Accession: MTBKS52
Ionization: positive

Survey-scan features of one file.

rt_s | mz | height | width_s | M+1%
773 | 112.519 | 2.3e1 | 5 | -
773 | 512.412 | 1.5e1 | 6 | -
774 | 491.280 | 1.5e1 | 3 | -
774 | 115.968 | 3.0e1 | 15 | -
774 | 394.361 | 1.5e1 | 7 | -
775 | 241.886 | 2.2e1 | 6 | -
775 | 142.986 | 1.6e1 | 3 | -
776 | 140.997 | 3.5e1 | 5 | -
776 | 711.462 | 2.0e1 | 11 | -
777 | 588.385 | 1.1e1 | 6 | -
777 | 117.971 | 1.0e1 | 5 | -
778 | 165.989 | 1.9e1 | 4 | -
778 | 110.021 | 2.6e1 | 30 | -
778 | 430.337 | 1.0e1 | 4 | -
778 | 614.493 | 8.1e0 | 5 | -
779 | 112.522 | 2.6e1 | 12 | -
780 | 429.322 | 2.2e1 | 4 | -
780 | 101.075 | 1.6e1 | 6 | -
780 | 473.347 | 1.4e1 | 4 | -
780 | 112.973 | 1.1e1 | 9 | -
781 | 184.989 | 4.3e1 | 5 | -
781 | 531.407 | 3.2e1 | 7 | -
781 | 873.527 | 2.3e1 | 7 | -
781 | 243.886 | 2.1e1 | 7 | -
781 | 183.969 | 8.2e0 | 6 | -
782 | 143.962 | 3.6e1 | 7 | -
782 | 549.414 | 1.9e1 | 6 | -
782 | 115.964 | 1.6e1 | 4 | -
782 | 570.472 | 1.4e1 | 4 | -
782 | 890.532 | 1.1e1 | 4 | -
782 | 895.502 | 1.2e1 | 4 | -
782 | 493.169 | 1.1e1 | 3 | -
782 | 464.217 | 1.0e1 | 5 | -
782 | 712.499 | 9.1e0 | 4 | -
782 | 418.252 | 6.1e0 | 5 | -
783 | 142.002 | 1.4e1 | 4 | -
783 | 159.978 | 7.1e0 | 6 | -
783 | 512.419 | 7.1e0 | 5 | -
784 | 338.285 | 3.5e1 | 14 | -
784 | 113.969 | 2.6e1 | 17 | -
784 | 100.015 | 1.8e1 | 26 | -
784 | 424.371 | 1.2e1 | 4 | -
784 | 153.968 | 9.6e0 | 4 | -
784 | 545.391 | 2.1e1 | 4 | -
784 | 241.884 | 1.6e1 | 3 | -
784 | 407.353 | 1.3e1 | 4 | -
784 | 350.330 | 8.0e0 | 4 | -
785 | 457.240 | 1.6e1 | 8 | -
785 | 353.277 | 1.7e1 | 4 | -
786 | 149.026 | 9.5e0 | 8 | -
786 | 178.994 | 1.3e1 | 5 | -
786 | 466.222 | 1.1e1 | 5 | -
786 | 492.174 | 9.1e0 | 3 | -
787 | 182.968 | 3.9e1 | 3 | -
787 | 113.019 | 3.1e1 | 25 | -
787 | 429.334 | 1.5e1 | 3 | -
787 | 165.992 | 1.4e1 | 8 | -
787 | 284.926 | 1.2e1 | 5 | -
788 | 263.239 | 1.5e1 | 4 | -
788 | 128.957 | 1.2e1 | 4 | -
788 | 243.890 | 2.7e1 | 6 | -
788 | 482.411 | 9.5e0 | 4 | -
789 | 113.965 | 2.9e1 | 7 | -
789 | 101.073 | 1.7e1 | 24 | -
789 | 545.382 | 1.2e1 | 4 | -
789 | 473.356 | 8.4e0 | 4 | -
790 | 158.974 | 2.1e1 | 4 | -
790 | 153.961 | 9.1e0 | 5 | -
790 | 101.510 | 9.1e0 | 10 | -
790 | 102.037 | 7.1e0 | 5 | -
790 | 102.094 | 7.1e0 | 5 | -
790 | 112.972 | 6.5e0 | 4 | -
791 | 241.890 | 2.3e1 | 7 | -
791 | 165.987 | 2.1e1 | 8 | -
791 | 101.012 | 1.0e1 | 6 | -
792 | 417.245 | 3.7e1 | 3 | -
792 | 154.967 | 1.6e1 | 5 | -
792 | 141.966 | 4.2e1 | 3 | -
792 | 140.960 | 1.1e1 | 3 | -
793 | 125.972 | 1.0e1 | 13 | -
793 | 153.963 | 8.1e0 | 4 | -
794 | 223.988 | 1.6e1 | 5 | -
795 | 145.964 | 1.5e1 | 6 | -
795 | 578.200 | 1.0e1 | 3 | -
795 | 417.243 | 3.5e1 | 4 | -
795 | 491.183 | 2.2e1 | 5 | -
795 | 263.244 | 1.9e1 | 8 | -
795 | 580.220 | 9.1e0 | 4 | -
795 | 492.275 | 7.7e0 | 6 | -
796 | 509.293 | 2.3e1 | 5 | -
796 | 482.405 | 2.3e1 | 6 | -
796 | 526.430 | 2.2e1 | 9 | -
796 | 542.188 | 1.2e1 | 3 | -
796 | 640.129 | 6.1e0 | 4 | -
797 | 101.015 | 8.1e0 | 6 | -
798 | 302.986 | 4.0e1 | 16 | -
798 | 965.538 | 1.9e1 | 4 | -
798 | 302.982 | 3.2e1 | 4 | -
798 | 185.994 | 9.1e0 | 6 | -
798 | 146.985 | 7.1e0 | 3 | -
799 | 505.256 | 4.6e1 | 6 | 36
799 | 448.259 | 2.3e1 | 5 | -
799 | 270.604 | 1.4e1 | 5 | -
799 | 509.430 | 7.1e0 | 4 | -
799 | 113.016 | 2.4e1 | 6 | -
799 | 966.539 | 1.7e1 | 4 | -
799 | 145.959 | 1.7e1 | 6 | -
799 | 125.977 | 1.1e1 | 4 | -
799 | 531.269 | 6.1e0 | 4 | -
800 | 112.521 | 2.5e1 | 17 | -
800 | 117.961 | 1.2e1 | 11 | -
800 | 144.987 | 1.1e1 | 4 | -
800 | 291.616 | 1.1e1 | 4 | -
800 | 245.885 | 8.6e0 | 4 | -
800 | 141.964 | 5.2e1 | 10 | -
800 | 538.202 | 1.1e1 | 5 | -
801 | 448.269 | 3.0e1 | 6 | -
801 | 110.020 | 2.4e1 | 9 | -
801 | 467.266 | 8.8e0 | 6 | -
801 | 241.891 | 1.7e1 | 7 | -
802 | 290.615 | 2.5e1 | 11 | -
803 | 578.183 | 2.0e1 | 4 | -
803 | 149.025 | 9.1e0 | 7 | -
804 | 141.000 | 3.4e1 | 15 | -
804 | 100.013 | 1.6e1 | 9 | -
804 | 111.980 | 9.9e0 | 5 | -
805 | 102.133 | 8.1e0 | 6 | -
805 | 115.969 | 2.7e1 | 35 | -
805 | 506.261 | 1.4e1 | 4 | -
805 | 111.119 | 8.1e0 | 4 | -
806 | 113.017 | 2.5e1 | 3 | -
806 | 158.965 | 1.5e1 | 8 | -
806 | 270.595 | 6.1e0 | 4 | -
806 | 580.195 | 8.1e0 | 5 | -
807 | 541.187 | 3.0e1 | 15 | -
807 | 145.962 | 1.8e1 | 5 | -
807 | 270.099 | 3.3e1 | 9 | -
807 | 448.253 | 2.4e1 | 5 | -
807 | 526.422 | 1.1e1 | 4 | -
809 | 263.247 | 1.4e1 | 6 | -
810 | 144.991 | 1.0e1 | 7 | -
810 | 241.891 | 2.2e1 | 8 | -
810 | 165.993 | 1.7e1 | 6 | -
810 | 578.199 | 1.5e1 | 6 | -
810 | 125.972 | 1.2e1 | 6 | -
810 | 538.201 | 1.1e1 | 10 | -
810 | 300.977 | 9.1e0 | 6 | -
810 | 313.911 | 9.1e0 | 4 | -
810 | 111.115 | 7.6e0 | 5 | -
811 | 143.964 | 3.9e1 | 4 | -
811 | 113.019 | 2.6e1 | 11 | -
811 | 110.523 | 6.1e0 | 6 | -
811 | 526.439 | 1.2e1 | 4 | -
812 | 101.076 | 1.5e1 | 5 | -
812 | 137.971 | 1.3e1 | 9 | -
812 | 156.996 | 9.8e0 | 6 | -
812 | 141.980 | 3.9e1 | 4 | -
812 | 491.287 | 2.3e1 | 7 | -
812 | 117.964 | 1.5e1 | 6 | -
812 | 138.981 | 1.2e1 | 4 | -
812 | 101.508 | 1.1e1 | 3 | -
812 | 444.365 | 8.6e0 | 7 | -
813 | 540.197 | 1.5e1 | 4 | -
813 | 291.615 | 1.2e1 | 5 | -
813 | 128.953 | 7.1e0 | 3 | -
813 | 182.970 | 3.7e1 | 9 | -
813 | 473.256 | 2.0e1 | 4 | -
813 | 421.350 | 7.1e0 | 7 | -
814 | 965.539 | 1.0e1 | 4 | -
814 | 483.284 | 4.2e1 | 3 | -
814 | 443.340 | 2.0e1 | 2 | -
814 | 154.973 | 2.0e1 | 13 | -
814 | 101.015 | 9.1e0 | 10 | -
815 | 270.103 | 3.1e1 | 6 | -
815 | 110.021 | 2.2e1 | 18 | -
816 | 466.271 | 3.5e1 | 9 | -
816 | 114.022 | 8.7e0 | 5 | -
816 | 285.928 | 8.1e0 | 3 | -
816 | 746.557 | 6.1e0 | 5 | -
817 | 145.961 | 2.0e1 | 10 | -
817 | 304.977 | 1.5e1 | 6 | -
817 | 535.303 | 1.1e1 | 4 | -
817 | 536.193 | 1.3e1 | 7 | -
818 | 156.990 | 1.3e1 | 6 | -
818 | 149.027 | 7.1e0 | 6 | -
819 | 302.982 | 2.8e1 | 8 | -
819 | 534.288 | 2.3e1 | 7 | -
819 | 639.124 | 1.5e1 | 5 | -
820 | 137.964 | 9.1e0 | 3 | -
820 | 243.894 | 3.3e1 | 6 | -
820 | 263.250 | 1.2e1 | 7 | -
820 | 542.189 | 8.1e0 | 4 | -
821 | 539.197 | 5.2e1 | 5 | -
821 | 101.072 | 1.8e1 | 7 | -
821 | 467.285 | 8.1e0 | 6 | -
821 | 417.247 | 3.8e1 | 4 | -
821 | 245.888 | 1.9e1 | 7 | -
821 | 291.613 | 9.7e0 | 5 | -
822 | 113.967 | 1.6e1 | 3 | -
822 | 313.920 | 9.1e0 | 4 | -
